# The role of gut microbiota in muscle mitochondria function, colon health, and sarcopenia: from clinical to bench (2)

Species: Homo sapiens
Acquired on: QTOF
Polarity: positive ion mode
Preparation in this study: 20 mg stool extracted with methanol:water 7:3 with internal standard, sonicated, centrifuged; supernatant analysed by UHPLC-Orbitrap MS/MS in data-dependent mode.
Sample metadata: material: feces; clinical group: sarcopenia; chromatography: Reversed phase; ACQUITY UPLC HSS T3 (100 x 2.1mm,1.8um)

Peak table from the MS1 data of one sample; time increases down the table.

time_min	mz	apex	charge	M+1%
1.77	170.081	9.6e2	-	-
1.77	337.139	6.9e2	-	-
1.77	325.141	6.7e2	-	-
1.77	261.180	5.5e2	-	-
1.77	271.081	5.4e2	-	-
1.77	209.079	4.9e2	-	-
1.77	241.069	4.8e2	-	-
1.77	293.063	3.8e2	-	-
1.77	270.097	3.6e2	-	-
1.77	307.167	3.2e2	-	-
1.77	228.159	3.1e2	-	-
1.77	398.145	3.0e2	-	-
1.77	123.044	2.9e2	-	-
1.77	314.123	2.6e2	-	-
1.78	329.207	8.6e2	-	-
1.78	247.165	8.5e2	-	-
1.78	70.958	7.7e2	-	-
1.78	244.201	7.3e2	-	-
1.78	214.109	5.5e2	-	-
1.78	266.149	4.5e2	-	-
1.78	420.184	4.0e2	-	-
1.78	217.107	3.3e2	-	-
1.78	368.190	2.8e2	-	-
1.79	324.144	1.4e3	-	-
1.79	173.165	5.3e2	-	-
1.79	262.119	5.2e2	-	-
1.79	226.114	4.6e2	-	-
1.79	223.143	3.3e2	-	-
1.80	485.212	4.1e2	-	-
1.80	202.107	4.1e2	-	-
1.80	387.125	3.7e2	-	-
1.80	191.022	3.4e2	-	-
1.80	232.153	3.1e2	-	-
1.81	93.070	9.1e2	-	-
1.81	323.123	6.5e2	-	-
1.81	339.039	6.4e2	-	-
1.81	275.196	5.9e2	-	-
1.81	414.200	5.4e2	-	-
1.81	251.101	5.3e2	-	-
1.81	105.045	4.8e2	-	-
